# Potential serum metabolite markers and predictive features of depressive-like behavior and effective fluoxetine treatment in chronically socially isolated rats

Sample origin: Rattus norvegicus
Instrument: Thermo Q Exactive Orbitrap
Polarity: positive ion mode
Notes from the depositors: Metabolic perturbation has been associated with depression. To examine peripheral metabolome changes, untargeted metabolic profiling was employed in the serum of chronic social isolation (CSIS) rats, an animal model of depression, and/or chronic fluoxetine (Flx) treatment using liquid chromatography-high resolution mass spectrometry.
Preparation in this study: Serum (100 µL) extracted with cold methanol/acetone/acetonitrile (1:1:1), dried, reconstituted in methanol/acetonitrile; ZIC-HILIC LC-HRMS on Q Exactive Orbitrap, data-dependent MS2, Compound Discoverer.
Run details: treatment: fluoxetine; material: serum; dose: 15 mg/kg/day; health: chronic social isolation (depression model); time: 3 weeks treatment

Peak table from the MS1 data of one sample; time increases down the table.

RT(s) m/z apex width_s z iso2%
257 82.0479 3.1e5 82 - -
257 366.3357 2.9e5 16 - -
257 390.3361 1.3e5 17 - -
257 88.1118 1.1e5 10 - -
257 196.1691 9.8e4 30 - -
257 174.0759 8.4e4 13 - -
257 490.1913 8.2e4 13 - -
257 489.2768 7.2e4 13 - -
257 227.1021 6.2e4 17 - -
257 120.0806 6.1e4 23 - -
257 227.0833 4.8e4 17 - -
257 109.0714 4.1e4 33 - -
257 177.0656 3.9e4 27 - -
257 103.0630 3.5e4 20 - -
260 531.3088 5.1e5 17 1 -
260 400.1147 3.9e5 27 1 26
260 299.3049 2.3e5 13 - -
260 454.2937 9.6e4 13 - -
260 194.1174 8.5e4 17 - -
260 235.0891 8.1e4 23 - -
260 146.0598 7.5e4 23 - -
260 132.0805 7.1e4 20 - -
260 461.2458 6.7e4 13 - -
260 496.2706 6.1e4 13 - -
260 445.2513 6.1e4 16 - -
260 487.2611 5.8e4 17 - -
260 63.2740 5.7e4 17 - -
260 214.2163 4.8e4 13 - -
260 201.9903 3.2e4 17 - -
260 60.0807 3.0e4 103 - -
260 220.0815 2.7e4 43 - -
264 188.2005 6.1e5 13 - -
264 251.0766 9.7e4 13 - -
264 233.1125 8.1e4 20 - -
264 242.0113 5.9e4 17 - -
264 162.0547 5.3e4 20 - -
264 236.0217 5.1e4 20 - -
264 305.0861 4.4e4 27 - -
264 180.0474 3.5e4 23 - -
264 63.0440 3.0e4 53 - -
264 173.1069 2.4e4 23 - -
267 423.2300 6.0e5 17 1 -
267 271.2737 4.3e5 13 - -
267 174.0506 3.9e5 13 - -
267 217.0563 3.1e5 13 - -
267 137.0456 1.9e5 17 - -
267 265.1286 1.3e5 23 - -
267 256.2623 1.1e5 17 - -
267 304.1286 1.0e5 17 - -
267 68.5672 9.4e4 13 - -
267 156.0401 9.1e4 13 - -
267 515.3134 7.2e4 40 - -
267 229.1181 7.2e4 17 - -
267 409.1778 5.8e4 10 - -
267 161.1071 4.3e4 27 - -
267 351.1728 3.0e4 17 - -
267 396.1855 2.8e4 23 - -
267 83.0753 2.1e4 43 - -
270 132.0442 2.3e5 23 - -
270 391.1675 1.1e5 17 1 -
270 244.2629 8.0e4 17 - -
270 278.2107 6.2e4 17 - -
270 309.1549 5.5e4 23 - -
270 480.2766 4.2e4 30 - -
270 354.1752 3.8e4 17 - -
270 183.0683 3.1e4 20 - -
270 306.1000 2.7e4 37 - -
270 202.1433 2.5e4 66 - -
274 449.2457 1.2e6 17 1 2
274 83.0579 4.5e5 33 - -
274 334.2943 3.8e5 17 1 -
274 423.1938 3.4e5 27 1 -
274 329.1093 2.5e5 20 1 -
274 279.1154 2.0e5 13 - -
274 106.0649 1.8e5 13 1 -
274 434.3828 9.8e4 13 - -
274 248.1025 7.3e4 13 - -
274 227.1383 5.0e4 36 - -
274 272.1232 4.7e4 20 - -
274 188.0703 4.3e4 13 - -
274 462.2661 3.9e4 30 - -
274 862.6207 3.5e4 17 - -
274 228.2319 3.5e4 13 - -
274 600.3728 2.4e4 13 - -
274 248.1125 2.4e4 13 - -
277 268.1032 3.9e5 17 - -
277 138.1275 2.5e5 17 - -
277 134.0538 1.5e5 17 - -
277 239.1199 8.8e4 17 - -
277 105.1102 7.6e4 13 - -
277 134.0525 7.1e4 20 - -
277 133.0520 6.0e4 23 - -
277 169.0756 5.3e4 23 - -
277 281.1060 4.8e4 20 - -
277 77.0379 2.3e4 13 - -
277 194.0922 2.1e4 23 - -
280 248.0693 9.6e5 20 1 4
280 151.0863 7.5e5 20 1 -
280 708.1405 6.4e5 20 1 13
280 312.1293 4.9e5 17 1 -
280 478.1049 4.7e5 20 1 -
280 118.0649 3.8e5 27 1 -
280 231.0429 3.3e5 20 1 -
280 151.1227 2.6e5 20 1 -
280 180.0876 2.5e5 17 - -
280 317.1850 2.4e5 23 1 -
280 150.1275 2.0e5 13 - -
280 461.0780 1.8e5 20 1 -
280 245.0914 1.6e5 30 1 -
280 157.0758 9.5e4 20 - -
280 447.2299 8.4e4 17 - -
280 498.2871 8.4e4 27 1 -
280 691.1130 5.7e4 20 - -
280 117.0571 5.4e4 20 - -
280 421.2144 3.7e4 13 - -
280 543.0356 3.2e4 23 - -
280 116.0493 2.9e4 17 - -
280 105.0332 2.2e4 13 - -
284 175.0863 8.7e5 23 1 -
284 406.3516 3.2e5 17 1 -
284 364.0951 3.7e4 13 - -
284 713.0947 2.9e4 20 - -
287 121.0395 4.9e5 17 1 -
287 306.2630 4.1e5 17 1 -
287 297.1008 3.1e5 23 1 -
287 136.0391 2.4e5 20 - -
287 209.0724 1.6e5 20 - -
287 154.0496 1.1e5 23 - -
287 131.0449 1.1e5 17 - -
287 234.0059 7.3e4 23 - -
287 180.1380 5.7e4 56 - -
287 83.0397 5.5e4 83 - -
287 214.0163 5.0e4 30 - -
287 330.1649 4.9e4 17 - -
287 251.0323 3.6e4 10 - -
287 405.1832 3.3e4 27 - -
287 167.1177 3.1e4 23 - -
287 183.0914 2.8e4 33 - -
287 215.9956 2.4e4 17 - -
287 370.3305 2.3e4 23 - -
290 137.0456 2.0e5 17 - -
290 184.0966 1.8e5 17 - -
290 140.0472 6.1e4 13 - -
290 199.1440 3.8e4 26 - -
290 285.2893 3.5e4 20 - -
290 372.3462 2.8e4 20 - -
290 159.1238 2.8e4 40 - -
294 191.0812 1.7e5 17 - -
294 308.1167 9.9e4 17 - -
294 252.1949 6.9e4 23 - -
294 176.1643 5.5e4 13 - -
297 334.2943 5.0e5 16 1 -
297 225.1229 2.7e5 16 1 -
297 243.1335 1.0e5 16 - -
297 301.1385 8.5e4 20 - -
297 280.1535 8.4e4 17 - -
297 377.1521 7.2e4 17 - -
297 137.0587 5.4e4 16 - -
297 89.0708 2.4e4 66 - -
297 276.0970 2.2e4 17 - -
297 234.1850 2.0e4 13 - -
300 334.2368 1.6e6 20 1 2
300 144.1381 7.2e5 16 1 -
300 177.0391 5.3e5 26 - -
300 219.1739 5.1e5 20 1 -
300 291.0485 1.4e5 26 - -
300 129.0180 1.2e5 26 - -
300 340.2505 1.0e5 17 - -
300 199.0210 6.5e4 23 - -
300 149.1072 5.3e4 23 - -
300 564.0629 5.0e4 13 - -
300 113.0232 2.6e4 23 - -
300 274.0221 2.2e4 20 - -
303 204.1380 9.5e5 13 1 -
303 194.0657 5.5e5 23 1 -
303 569.1395 2.0e5 17 - -
303 173.0959 2.0e5 13 - -
303 265.1096 1.1e5 13 - -
303 61.0411 7.5e4 66 - -
303 347.0662 6.3e4 23 - -
303 250.0376 5.4e4 23 - -
303 145.1009 5.0e4 13 - -
303 141.0180 4.8e4 26 - -
303 95.0126 4.3e4 20 - -
303 134.0711 3.2e4 36 - -
303 244.2630 2.4e4 23 - -
307 134.0962 1.4e6 13 1 -
307 620.2022 1.6e5 13 - -
307 125.1071 7.5e4 36 - -
307 74.0300 7.2e4 13 - -
307 174.1850 6.1e4 17 - -
307 83.0800 4.9e4 60 - -
307 450.3777 3.1e4 20 - -
310 484.2043 8.0e5 17 1 -
310 542.2462 3.1e5 17 1 -
310 214.1797 2.3e5 13 - -
310 325.0845 1.8e5 26 - -
310 359.2322 4.6e4 13 - -
310 114.1276 3.4e4 23 - -
310 189.0796 2.1e4 36 - -
313 171.0761 6.1e5 17 1 -
313 150.0548 5.1e5 50 1 62
313 168.0652 3.8e5 89 1 -
313 137.1071 3.3e5 23 1 -
313 129.0657 2.9e5 17 - -
313 560.4298 1.9e5 20 1 -
313 247.0919 1.5e5 17 - -
313 267.0969 9.0e4 17 - -
313 238.1113 8.9e4 83 - -
313 120.0443 8.7e4 17 - -
313 537.1335 7.6e4 13 - -
313 414.1304 6.9e4 46 - -
313 269.0739 6.9e4 20 - -
313 350.2893 6.9e4 13 - -
313 148.1118 6.0e4 23 - -
313 115.0500 5.8e4 17 - -
313 186.1486 5.7e4 13 - -
313 585.3458 5.6e4 27 1 -
313 190.1071 5.4e4 13 - -
313 238.1152 5.3e4 46 - -
313 274.0775 5.0e4 23 - -
313 170.0809 3.5e4 30 - -
313 288.2524 3.3e4 53 - -
313 269.1492 3.0e4 30 - -
313 236.1279 3.0e4 26 - -
313 316.1569 2.8e4 13 - -
313 272.1851 2.8e4 26 - -
313 61.0419 2.7e4 30 - -
313 182.0558 2.4e4 13 - -
313 145.0687 2.1e4 53 - -
317 229.1179 1.2e6 20 1 -
317 148.0424 1.1e6 33 1 5
317 211.0685 1.0e6 20 1 -
317 247.1282 7.2e5 20 1 -
317 116.0704 6.2e5 50 - -
317 206.0842 5.5e5 33 1 5
317 124.1119 2.7e5 23 - -
317 172.0601 2.5e5 20 - -
317 294.1693 2.4e5 20 1 -
317 269.1102 2.3e5 20 - -
317 138.0912 1.5e5 30 - -
317 187.1074 1.2e5 20 - -
317 132.0112 7.3e4 26 - -
317 409.2086 4.8e4 13 - -
317 182.0810 4.2e4 43 - -
317 169.0968 4.2e4 23 - -
317 131.0159 4.2e4 33 - -
317 188.1279 3.8e4 17 - -
317 143.0813 3.6e4 30 - -
317 147.0762 3.4e4 20 - -
317 220.0999 2.8e4 17 - -
317 174.0759 2.3e4 30 - -
320 377.1445 1.4e6 20 1 2
320 104.1068 1.2e6 40 - -
320 210.0912 1.6e5 30 - -
320 399.1263 1.0e5 23 - -
320 271.1283 5.6e4 26 - -
320 292.1901 4.2e4 17 - -
320 216.2317 2.7e4 27 - -
320 142.0861 2.5e4 40 - -
320 200.0915 2.2e4 26 - -
323 183.0683 8.5e5 17 1 4
323 132.1017 6.2e5 13 - -
323 158.1173 2.9e5 17 - -
323 234.2058 2.2e5 17 - -
323 253.1176 1.6e5 23 - -
323 453.2043 8.6e4 17 - -
323 538.4816 8.0e4 13 - -
323 165.0577 7.4e4 17 - -
323 395.1441 6.6e4 26 1 -
323 526.4814 4.2e4 13 - -
323 230.0455 3.4e4 20 - -
323 876.5551 2.8e4 20 - -
323 264.1259 2.3e4 17 - -
327 342.3358 5.3e5 17 1 -
327 512.4665 4.1e5 13 1 -
327 370.3670 2.6e5 17 - -
327 366.3357 2.5e5 17 - -
327 170.1173 1.7e5 53 - -
327 378.3206 1.1e5 13 - -
327 582.2895 9.2e4 17 1 -
327 160.1329 6.9e4 16 - -
327 142.1225 5.4e4 23 - -
327 230.0113 5.3e4 20 - -
327 196.1693 4.7e4 17 - -
327 303.2311 4.2e4 40 - -
327 318.2269 3.7e4 17 - -
327 189.0800 3.3e4 96 - -
327 123.0804 3.2e4 40 - -
327 304.1381 3.0e4 13 - -
327 139.1115 2.4e4 116 - -
327 188.0915 2.4e4 23 - -
327 230.2112 2.3e4 70 - -
327 285.3340 2.2e4 50 - -
327 319.1378 2.2e4 50 - -
330 232.1287 1.4e6 17 1 -
330 245.0762 1.0e6 17 1 -
330 281.1060 8.2e5 16 1 -
330 146.9801 7.3e5 197 - -
330 116.0704 6.9e5 56 - -
330 215.1023 5.5e5 17 1 -
330 246.2421 4.7e5 20 1 -
330 329.1269 4.3e5 16 1 -
330 200.1642 4.2e5 36 1 -
330 510.4507 2.2e5 13 - -
330 173.0918 2.1e5 17 - -
330 208.0639 2.1e5 27 - -
330 128.0704 1.9e5 23 - -
330 127.0864 1.5e5 17 - -
330 267.0581 1.4e5 20 - -
330 484.4349 1.2e5 13 - -
330 293.1123 1.1e5 13 - -
330 225.0060 1.1e5 20 - -
330 258.2059 9.3e4 23 - -
330 186.1121 8.4e4 23 - -
330 154.0608 8.4e4 10 - -
330 254.1105 8.3e4 23 - -
330 191.0448 6.2e4 23 - -
330 207.1125 6.2e4 16 - -
330 133.0757 5.7e4 16 - -
330 100.0391 5.0e4 159 - -
330 511.1273 4.8e4 17 - -
330 503.1278 3.9e4 13 - -
330 234.0793 3.6e4 53 - -
330 256.1094 3.6e4 23 - -
330 306.0998 3.4e4 27 - -
330 85.0395 3.2e4 50 - -
330 550.3913 3.1e4 16 - -
330 188.0738 3.1e4 26 - -
330 223.1437 3.1e4 17 - -
330 139.0863 3.0e4 53 - -
330 159.1237 2.7e4 46 - -
330 508.4345 2.7e4 13 - -
330 282.2783 2.5e4 53 - -
330 197.0918 2.5e4 13 - -
330 121.1009 2.3e4 30 - -
330 114.0548 2.0e4 33 - -
333 489.1452 3.3e5 17 - -
333 180.0652 3.2e5 17 - -
333 394.1699 1.8e5 20 - -
333 476.3730 1.1e5 13 - -
333 438.3567 9.1e4 20 - -
333 278.2320 8.9e4 13 - -
333 202.0529 8.7e4 20 - -
333 242.0322 8.5e4 17 - -
333 482.4194 8.0e4 13 - -
333 262.1028 6.0e4 13 - -
333 257.1124 5.8e4 36 - -
333 479.2197 5.5e4 23 - -
333 436.1776 4.9e4 17 - -
333 186.0757 4.3e4 33 - -
333 290.1225 3.5e4 40 - -
333 301.1173 3.4e4 27 - -
333 421.1781 3.4e4 13 - -
333 131.0895 3.0e4 126 - -
333 165.0908 2.9e4 23 - -
333 389.2155 2.7e4 13 - -
333 136.1119 2.4e4 113 - -
333 294.1265 2.3e4 13 - -
337 240.1954 5.9e4 17 - -
337 222.1847 5.9e4 13 - -
337 182.0480 4.5e4 13 - -
337 216.1954 3.0e4 13 - -
340 162.0547 1.2e6 20 1 -
340 454.3883 1.0e6 13 1 -
340 456.4047 1.8e5 13 1 -
340 263.9931 7.0e4 20 - -
340 250.0376 6.9e4 17 - -
340 126.0218 6.8e4 20 - -
340 226.1798 5.2e4 26 - -
340 410.3258 4.9e4 20 - -
340 184.0366 4.6e4 17 - -
340 474.3569 3.7e4 13 - -
340 144.0441 3.7e4 23 - -
340 395.1931 3.4e4 13 - -
340 405.1833 3.2e4 13 - -
340 86.0234 2.9e4 93 - -
340 263.0869 2.0e4 17 - -
343 452.3724 7.5e5 13 1 -
343 163.0863 4.6e5 13 - -
343 123.0915 3.5e5 20 - -
343 233.1127 3.1e5 23 1 -
343 105.0422 3.0e5 116 - -
343 379.1677 1.9e5 13 - -
343 450.3575 1.7e5 23 1 -
343 111.0915 1.6e5 30 - -
343 177.1383 1.5e5 13 - -
343 83.0515 1.2e5 46 - -
343 146.0598 1.0e5 17 - -
343 440.3726 9.1e4 26 - -
343 442.3880 8.8e4 13 - -
343 446.3248 8.7e4 13 - -
343 83.0399 7.3e4 50 - -
343 677.3443 7.0e4 13 - -
343 283.0378 6.0e4 13 - -
343 79.9897 5.6e4 37 - -
343 212.1487 4.7e4 99 - -
343 178.1223 4.3e4 63 - -
343 280.0477 3.9e4 17 - -
343 110.0599 3.9e4 56 - -
